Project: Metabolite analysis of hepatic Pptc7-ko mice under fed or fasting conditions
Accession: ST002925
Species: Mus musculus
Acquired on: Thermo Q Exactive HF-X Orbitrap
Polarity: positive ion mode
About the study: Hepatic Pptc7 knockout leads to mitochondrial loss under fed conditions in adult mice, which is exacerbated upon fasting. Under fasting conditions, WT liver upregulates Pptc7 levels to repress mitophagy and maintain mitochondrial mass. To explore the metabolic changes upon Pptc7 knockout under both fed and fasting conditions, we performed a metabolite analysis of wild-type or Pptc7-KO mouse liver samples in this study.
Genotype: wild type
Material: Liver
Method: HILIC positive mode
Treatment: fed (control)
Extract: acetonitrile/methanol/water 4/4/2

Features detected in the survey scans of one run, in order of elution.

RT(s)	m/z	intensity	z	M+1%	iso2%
27	524.458	1.2e6	-	-	-
27	870.753	9.1e5	1	58	-
27	922.784	8.0e5	1	63	-
27	894.753	7.4e5	-	-	-
27	896.769	7.0e5	1	67	-
27	898.783	6.4e5	-	-	-
27	687.495	6.0e5	-	-	-
27	689.511	5.6e5	-	-	-
27	846.754	5.1e5	-	-	-
27	946.784	4.0e5	-	-	-
27	868.738	3.0e5	-	-	-
27	736.542	2.6e5	-	-	-
27	532.351	2.3e6	-	-	-
27	313.273	2.2e6	-	-	-
27	337.273	1.7e6	-	-	-
27	610.540	1.2e6	-	-	-
27	339.289	1.1e6	-	-	-
27	615.496	1.1e6	-	-	-
27	641.513	1.0e6	-	-	-
27	617.513	7.4e5	-	-	-
27	385.178	7.0e5	-	-	-
27	401.152	6.9e5	-	-	-
27	341.266	5.7e5	-	-	-
27	607.390	4.8e5	-	-	-
28	371.101	2.5e6	-	-	-
28	429.373	2.5e6	-	-	-
28	336.311	2.1e6	-	-	-
28	146.980	1.9e6	-	-	-
28	504.321	1.3e6	-	-	-
28	156.138	4.7e5	-	-	-
28	95.086	3.1e5	-	-	-
29	264.091	2.2e6	-	-	-
29	445.202	2.2e6	-	-	-
29	468.390	1.6e6	-	-	-
29	148.025	1.5e6	-	-	-
29	218.154	2.8e6	-	-	-
29	427.247	2.5e6	-	-	-
29	435.332	1.7e6	-	-	-
29	202.123	1.0e6	-	-	-
30	361.235	2.2e6	-	-	-
30	96.156	2.0e6	-	-	-
30	379.064	1.9e6	-	-	-
30	96.158	1.7e6	-	-	-
30	441.354	1.7e6	-	-	-
30	132.048	1.6e6	-	-	-
30	402.253	1.4e6	-	-	-
30	130.159	1.4e6	-	-	-
31	390.298	2.0e6	-	-	-
31	256.263	1.6e6	-	-	-
31	400.306	1.4e6	-	-	-
31	308.279	2.4e6	-	-	-
31	828.419	2.4e6	-	-	-
31	827.419	2.1e6	-	-	-
31	443.336	1.7e6	-	-	-
31	98.754	1.4e6	-	-	-
31	98.752	1.3e6	-	-	-
31	298.274	1.3e6	-	-	-
31	123.081	1.2e6	-	-	-
31	348.289	1.0e6	-	-	-
32	415.758	3.0e6	-	-	-
32	414.658	2.9e6	-	-	-
32	129.055	2.7e6	-	-	-
32	279.123	2.6e6	-	-	-
32	445.292	2.5e6	-	-	-
32	411.180	2.2e6	-	-	-
32	138.128	2.0e6	-	-	-
32	550.266	1.9e6	-	-	-
32	117.070	1.7e6	-	-	-
32	106.065	1.4e6	-	-	-
32	345.220	2.9e6	-	-	-
32	528.270	2.6e6	-	-	-
32	366.300	2.6e6	-	-	-
32	812.401	2.5e6	-	-	-
32	111.044	2.1e6	-	-	-
32	83.050	1.7e6	-	-	-
32	423.324	1.0e6	-	-	-
33	372.347	2.8e6	-	-	-
33	569.230	2.5e6	-	-	-
33	130.086	2.5e6	-	-	-
33	89.060	2.4e6	-	-	-
33	406.292	1.3e6	-	-	-
33	250.178	2.8e6	-	-	-
33	238.217	2.6e6	-	-	-
33	109.101	1.6e6	-	-	-
33	270.243	7.5e5	-	-	-
34	175.148	2.4e6	-	-	-
34	326.305	2.1e6	-	-	-
34	242.211	1.6e6	-	-	-
34	199.991	1.3e6	-	-	-
34	570.458	1.9e6	-	-	-
34	459.356	1.9e6	-	-	-
34	597.340	1.9e6	-	-	-
34	317.211	1.7e6	-	-	-
34	213.185	1.7e6	-	-	-
34	95.086	1.7e6	-	-	-
34	177.164	1.2e6	-	-	-
34	382.295	9.3e5	-	-	-
34	121.101	7.9e5	-	-	-
34	364.284	6.7e5	-	-	-
34	242.175	5.8e5	-	-	-
35	840.568	2.9e6	-	-	-
35	489.248	2.6e6	-	-	-
35	887.564	2.6e6	1	48	-
35	355.157	2.4e6	-	-	-
35	623.504	2.2e6	1	36	-
35	254.211	2.0e6	-	-	-
35	812.545	2.0e6	1	49	-
35	625.519	1.9e6	1	49	-
35	300.290	1.9e6	-	-	-
35	603.534	1.9e6	-	-	-
35	904.591	1.8e6	1	49	-
35	272.222	1.7e6	-	-	-
35	808.514	1.7e6	-	-	-
35	601.518	1.6e6	-	-	-
35	165.091	1.5e6	-	-	-
35	409.343	1.5e6	-	-	-
35	628.500	1.5e6	-	-	-
35	651.535	1.5e6	-	-	-
35	227.212	1.5e6	-	-	-
35	909.545	1.4e6	-	-	-
35	81.070	1.1e6	-	-	-
35	641.366	1.1e6	-	-	-
35	210.185	9.2e5	-	-	-
35	97.065	8.2e5	-	-	-
35	352.248	5.6e5	-	-	-
35	243.195	4.7e5	-	-	-
35	517.331	2.9e6	-	-	-
35	669.419	2.8e6	1	33	-
35	299.149	2.6e6	-	-	-
35	514.284	2.4e6	-	-	-
35	713.445	2.1e6	-	-	-
35	625.392	2.1e6	1	38	-
35	757.471	1.7e6	-	-	-
35	256.175	1.6e6	-	-	-
35	254.248	1.5e6	-	-	-
35	360.240	1.3e6	-	-	-
35	165.076	1.3e6	-	-	-
35	685.393	1.2e6	-	-	-
35	279.204	1.0e6	-	-	-
35	388.253	9.2e5	-	-	-
35	476.306	9.0e5	-	-	-
35	536.265	9.0e5	-	-	-
35	283.175	8.7e5	-	-	-
35	511.231	8.4e5	-	-	-
35	395.150	7.1e5	-	-	-
35	432.280	7.0e5	-	-	-
35	116.071	5.4e5	-	-	-
36	317.189	2.7e6	-	-	-
36	189.058	2.5e6	-	-	-
36	744.553	2.0e6	1	45	-
36	300.202	1.5e6	-	-	-
36	814.534	1.4e6	-	-	-
36	361.274	1.2e6	-	-	-
36	714.506	1.0e6	1	40	-
36	475.326	1.0e6	-	-	-
36	435.168	9.5e5	-	-	-
36	724.528	9.4e5	1	55	-
36	789.522	8.6e5	-	-	-
36	748.527	8.5e5	1	48	-
36	393.210	7.4e5	-	-	-
36	802.477	6.7e5	-	-	-
36	227.176	5.7e5	-	-	-
36	457.151	5.4e5	-	-	-
36	750.542	4.8e5	-	-	-
36	818.568	4.1e5	-	-	-
36	267.176	3.6e5	-	-	-
36	564.358	3.5e5	-	-	-
36	752.556	3.2e5	-	-	-
36	374.363	3.2e5	-	-	-
36	816.547	2.6e5	-	-	-
37	332.316	1.6e6	1	27	-
37	369.161	1.5e6	-	-	-
37	365.157	1.4e6	1	22	-
37	349.183	7.7e5	-	-	-
37	339.171	6.0e5	-	-	-
37	305.157	2.3e6	-	-	-
37	337.105	1.9e6	1	14	-
37	449.178	1.3e6	-	-	-
37	75.045	9.4e5	-	-	-
37	233.079	8.2e5	-	-	-
37	619.272	8.1e5	1	39	-
37	212.149	4.7e5	-	-	-
37	285.056	4.3e5	-	-	-
37	395.167	3.8e5	-	-	-
37	383.144	3.3e5	-	-	-
37	222.055	2.9e5	-	-	-
37	273.131	2.6e5	-	-	-
38	332.331	2.7e6	1	23	-
38	186.995	2.6e6	-	-	-
38	318.300	2.1e6	1	19	-
38	374.303	1.1e6	1	21	-
38	268.998	1.1e6	-	-	-
38	735.335	7.8e5	1	48	-
38	346.331	7.3e5	-	-	-
38	375.169	7.2e5	-	-	-
38	210.079	4.9e5	-	-	-
38	243.120	4.9e5	-	-	-
38	284.972	4.7e5	-	-	-
38	316.321	4.5e5	-	-	-
38	390.298	4.3e5	-	-	-
38	249.157	4.2e5	-	-	-
38	270.315	3.8e5	-	-	-
38	242.284	2.2e5	-	-	-
38	303.309	2.1e5	-	-	-
38	553.256	2.5e6	-	-	-
38	788.518	2.3e6	-	-	-
38	812.515	1.2e6	1	40	-
38	808.481	1.1e6	1	42	-
38	256.300	8.9e5	-	-	-
38	376.318	8.9e5	1	24	-
38	667.290	6.9e5	-	-	-
38	560.263	6.9e5	1	42	-
38	784.483	6.7e5	-	-	-
38	858.525	6.6e5	-	-	-
38	760.488	6.3e5	1	44	-
38	834.527	6.1e5	-	-	-
38	316.212	5.6e5	-	-	-
38	252.157	5.4e5	-	-	-
38	457.181	5.2e5	-	-	-
38	810.498	5.1e5	-	-	-
38	246.243	4.2e5	-	-	-
38	683.286	3.4e5	-	-	-
38	456.169	3.4e5	-	-	-
38	362.326	3.3e5	-	-	-
38	555.261	2.9e5	-	-	-
38	540.447	2.5e5	-	-	-
38	832.508	2.4e5	-	-	-
38	394.329	2.2e5	-	-	-
38	558.247	2.2e5	-	-	-
39	266.173	2.3e6	-	-	-
39	181.028	1.9e6	-	-	-
39	199.999	1.7e6	1	10	-
39	165.051	1.1e6	-	-	-
39	284.201	1.0e6	-	-	-
39	199.001	5.6e5	-	-	-
39	192.944	3.6e5	-	-	-
39	782.568	3.3e5	-	-	-
39	571.232	3.0e5	-	-	-
39	289.293	2.8e5	-	-	-
39	189.053	2.7e5	-	-	-
39	140.002	2.1e5	-	-	-
39	421.317	2.4e6	-	-	-
39	138.128	1.4e6	-	-	-
39	254.173	1.2e6	-	-	-
39	232.061	1.2e6	-	-	-
39	721.507	1.1e6	1	56	-
39	589.327	6.4e5	-	-	-
39	832.584	5.1e5	1	39	-
39	830.497	4.3e5	-	-	-
39	330.217	3.3e5	-	-	-
39	234.077	2.8e5	-	-	-
39	576.332	2.7e5	-	-	-
39	828.550	2.4e5	-	-	-
39	385.293	2.3e5	-	-	-
39	168.123	2.3e5	-	-	-
40	146.019	2.9e6	1	5	-
40	107.967	2.0e6	-	-	-
40	124.087	1.9e6	-	-	-
40	502.279	9.0e5	1	29	-
40	122.097	8.1e5	-	-	-
40	256.263	7.5e5	-	-	-
40	202.969	6.8e5	-	-	-
40	330.336	5.9e5	-	-	-
40	854.568	3.6e5	-	-	-
40	218.943	2.7e5	-	-	-
40	200.997	2.4e5	-	-	-
40	130.065	2.2e5	-	-	-
41	164.074	1.3e6	-	-	-
41	120.966	1.1e6	-	-	-
41	712.301	8.3e5	1	35	-
41	653.322	7.2e5	-	-	-
41	136.940	7.2e5	-	-	-
41	726.462	5.3e5	-	-	-
41	638.347	4.9e5	1	34	-
41	834.598	4.6e5	-	-	-
41	790.469	4.3e5	-	-	-
41	480.244	4.0e5	-	-	-
41	449.349	3.6e5	-	-	-
41	867.371	2.8e5	-	-	-
41	746.509	2.5e5	-	-	-
41	483.249	2.4e5	-	-	-
41	293.896	2.3e5	-	-	-
41	830.566	2.1e5	-	-	-
41	771.566	2.1e5	-	-	-
41	122.966	2.7e6	-	-	-
41	123.144	2.5e6	-	-	-
41	80.050	1.4e6	-	-	-
41	79.022	9.4e5	-	-	-
41	122.722	7.1e5	-	-	-
41	422.321	6.0e5	-	-	-
41	421.197	3.0e5	-	-	-
42	119.086	3.0e6	-	-	-
42	446.254	1.6e6	1	29	-
42	708.514	9.2e5	1	65	-
42	125.056	3.1e5	-	-	-
42	237.123	2.6e5	-	-	-
42	122.048	2.5e5	-	-	-
43	122.969	7.7e5	-	-	-
43	174.938	3.4e5	-	-	-
43	123.391	7.2e5	-	-	-
44	124.087	1.9e6	-	-	-
44	114.067	1.5e6	-	-	-
44	654.326	3.2e5	-	-	-
45	498.307	8.7e5	1	32	-
45	407.302	7.3e5	-	-	-
45	694.496	5.1e5	1	48	-
45	528.271	4.5e5	-	-	-
45	550.266	2.7e5	-	-	-
45	599.391	1.2e6	1	30	-
45	300.199	8.6e5	2	37	-
45	489.318	2.4e5	-	-	-
46	146.118	3.0e6	1	9	-
46	124.087	1.8e6	-	-	-
47	83.061	2.2e6	-	-	-
47	79.990	1.1e6	-	-	-
47	687.442	5.8e5	-	-	-
47	259.202	3.4e5	-	-	-
47	184.061	3.3e5	-	-	-
47	324.226	2.5e5	-	-	-
47	72.081	2.3e5	-	-	-
47	132.102	9.8e5	-	-	-
47	247.115	2.1e5	-	-	-
47	776.507	2.1e5	-	-	-
48	686.439	2.2e6	-	-	-
48	219.113	7.7e5	-	-	-
48	202.086	2.8e5	-	-	-
49	163.087	4.8e5	-	-	-
50	294.204	4.8e5	-	-	-
50	460.378	4.5e5	1	33	-
50	659.390	3.7e5	-	-	-
50	253.122	2.9e5	-	-	-
51	214.180	1.4e6	1	16	-
51	233.079	5.8e5	-	-	-
51	232.191	4.9e5	-	-	-
51	272.222	4.7e5	-	-	-
51	254.211	4.1e5	-	-	-
51	610.300	3.4e5	-	-	-
51	136.076	2.8e5	-	-	-
51	196.097	2.5e6	1	11	-
51	138.091	1.1e6	-	-	-
51	394.981	1.0e6	-	-	-
51	495.047	8.8e5	-	-	-
51	122.722	8.8e5	-	-	-
51	372.999	6.8e5	-	-	-
51	446.363	5.5e5	-	-	-
51	351.017	5.1e5	-	-	-
51	212.149	4.4e5	-	-	-
51	858.540	4.0e5	1	53	-
51	410.955	3.7e5	-	-	-
51	284.183	3.3e5	-	-	-
51	223.142	2.8e5	-	-	-
51	262.201	2.7e5	-	-	-
51	716.415	2.6e5	-	-	-
51	89.060	2.5e5	-	-	-
51	189.053	2.2e5	-	-	-
52	122.984	4.4e5	-	-	-
52	248.038	2.4e5	-	-	-
53	708.514	6.5e5	-	-	-
53	928.619	4.5e5	1	57	-
53	256.175	2.1e6	-	-	-
53	124.087	1.5e6	-	-	-
53	277.105	7.2e5	-	-	-
53	125.071	5.9e5	-	-	-
53	325.199	4.2e5	-	-	-
53	168.123	3.3e5	-	-	-
54	114.067	1.7e6	-	-	-
54	119.061	1.3e6	-	-	-
54	79.042	7.8e5	-	-	-
54	243.120	3.7e5	-	-	-
54	96.045	3.7e5	-	-	-
54	122.362	3.1e5	-	-	-
54	238.165	2.7e5	-	-	-
54	317.280	2.5e5	-	-	-
54	439.170	2.2e5	-	-	-
54	231.072	2.4e6	-	-	-
54	123.391	1.3e6	-	-	-
54	188.067	9.9e5	-	-	-
54	475.147	5.6e5	1	28	64
54	156.040	5.1e5	-	-	-
54	499.192	2.3e5	-	-	-
55	247.100	2.3e6	1	12	-
55	83.061	2.3e6	-	-	-
55	189.058	1.9e6	-	-	-
55	283.175	1.2e6	-	-	-
55	97.040	9.0e5	-	-	-
55	314.176	4.7e5	-	-	-
55	285.056	3.7e5	-	-	-
55	300.202	2.0e6	1	12	-
55	305.157	1.4e6	-	-	-
55	343.175	3.6e5	-	-	-
55	381.130	3.0e5	-	-	-
55	120.048	2.9e5	-	-	-
56	92.058	1.8e6	-	-	-
56	444.220	1.4e6	1	26	-
56	209.102	3.2e5	-	-	-
57	107.967	2.1e6	-	-	-
57	123.941	1.2e6	-	-	-
57	728.394	6.7e5	-	-	-
57	227.176	3.3e5	-	-	-
57	812.548	2.9e5	-	-	-
